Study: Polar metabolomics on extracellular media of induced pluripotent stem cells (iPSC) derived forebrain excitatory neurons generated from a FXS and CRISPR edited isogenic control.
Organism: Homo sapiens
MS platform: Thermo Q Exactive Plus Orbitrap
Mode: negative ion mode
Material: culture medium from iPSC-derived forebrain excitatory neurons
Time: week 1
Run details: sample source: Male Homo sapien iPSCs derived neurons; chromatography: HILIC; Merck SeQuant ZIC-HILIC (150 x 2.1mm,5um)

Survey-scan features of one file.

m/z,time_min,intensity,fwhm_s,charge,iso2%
153.868,7.41,4.0e4,6,-,-
256.836,7.41,3.9e4,7,-,-
135.049,7.41,3.6e4,10,-,-
255.837,7.41,3.0e4,8,-,-
252.838,7.41,2.9e4,9,-,-
114.059,7.41,2.8e4,7,-,-
329.153,7.42,4.7e4,10,1,40
252.884,7.42,4.7e4,10,-,-
209.787,7.44,9.6e4,13,-,-
201.801,7.44,4.1e4,12,-,-
216.036,7.44,4.0e4,13,-,-
116.075,7.44,3.2e4,6,-,-
258.837,7.44,3.1e4,9,-,-
236.799,7.44,2.9e4,9,-,-
108.936,7.44,2.9e4,10,-,-
187.097,7.44,2.9e4,6,-,-
122.071,7.46,1.3e5,14,-,-
212.883,7.46,9.9e4,20,-,-
208.789,7.46,6.1e4,9,-,-
254.882,7.46,5.3e4,9,-,-
239.003,7.46,5.1e4,9,-,-
168.041,7.46,4.2e4,6,-,-
211.784,7.46,4.2e4,9,-,-
94.040,7.46,3.9e4,7,-,-
214.880,7.46,3.6e4,12,-,-
206.791,7.46,3.6e4,10,-,-
90.026,7.46,3.5e4,6,-,-
169.830,7.46,3.5e4,6,-,-
71.012,7.46,3.4e4,12,-,-
179.859,7.46,2.8e4,7,-,-
328.169,7.47,2.3e5,13,1,38
276.932,7.49,1.9e5,13,-,-
157.907,7.49,1.7e5,16,-,-
314.906,7.49,1.6e5,13,-,-
260.998,7.49,1.0e5,7,-,-
417.180,7.49,6.7e4,15,-,-
236.105,7.49,5.2e4,13,-,-
182.824,7.49,5.2e4,6,-,-
212.928,7.49,4.3e4,9,-,-
156.865,7.49,3.3e4,6,-,-
289.070,7.49,4.2e4,10,-,-
353.056,7.49,3.2e4,12,-,-
138.874,7.51,2.3e5,13,-,-
313.909,7.51,9.9e4,13,-,-
169.833,7.51,9.8e4,26,-,-
110.925,7.51,8.3e4,17,-,-
314.086,7.51,8.2e4,10,-,-
140.871,7.51,8.2e4,14,-,-
257.925,7.51,7.5e4,11,-,-
112.922,7.51,7.2e4,19,-,-
211.931,7.51,7.1e4,16,-,-
128.899,7.51,5.8e4,17,-,-
275.935,7.51,5.1e4,13,-,-
174.828,7.51,4.9e4,12,-,-
259.985,7.51,4.6e4,9,-,-
176.858,7.51,4.1e4,9,-,-
159.905,7.51,4.1e4,12,-,-
260.918,7.51,3.0e4,12,-,-
251.107,7.51,1.7e5,13,1,5
136.876,7.53,2.4e5,14,-,-
160.841,7.53,2.3e5,25,-,-
377.086,7.53,2.3e5,16,1,38
209.934,7.53,1.8e5,17,-,-
233.924,7.53,1.8e5,13,-,-
188.092,7.53,1.5e5,14,-,-
175.024,7.53,1.4e5,12,-,-
287.912,7.53,1.2e5,13,1,-
180.859,7.53,1.1e5,19,-,-
329.923,7.53,9.3e4,13,-,-
311.912,7.53,9.2e4,14,-,-
238.072,7.53,8.1e4,13,-,-
262.996,7.53,7.6e4,10,-,-
174.860,7.53,7.6e4,16,-,-
197.957,7.53,7.4e4,12,-,-
366.886,7.53,7.3e4,10,-,-
248.114,7.53,6.2e4,10,-,-
288.877,7.53,5.8e4,10,-,-
261.982,7.53,4.5e4,7,-,-
182.861,7.53,4.3e4,14,-,-
315.905,7.53,3.6e4,9,-,-
335.902,7.53,3.6e4,12,-,-
396.865,7.53,3.6e4,6,-,-
328.081,7.53,3.5e4,4,-,-
274.094,7.54,1.2e5,9,1,-
336.899,7.54,1.2e5,10,1,9
406.903,7.54,1.0e5,12,-,-
290.906,7.54,4.1e4,12,-,-
155.910,7.56,2.1e5,17,-,-
164.046,7.56,1.4e5,22,-,-
154.946,7.56,1.2e5,14,-,-
138.030,7.56,1.1e5,35,-,-
140.045,7.56,8.6e4,14,-,-
144.865,7.56,7.1e4,17,-,-
214.048,7.56,6.9e4,12,-,-
170.828,7.56,6.5e4,13,-,-
350.050,7.56,5.6e4,9,-,-
78.958,7.56,4.9e4,10,-,-
264.781,7.56,4.6e4,12,-,-
72.992,7.56,4.1e4,9,-,-
270.899,7.56,4.0e4,10,-,-
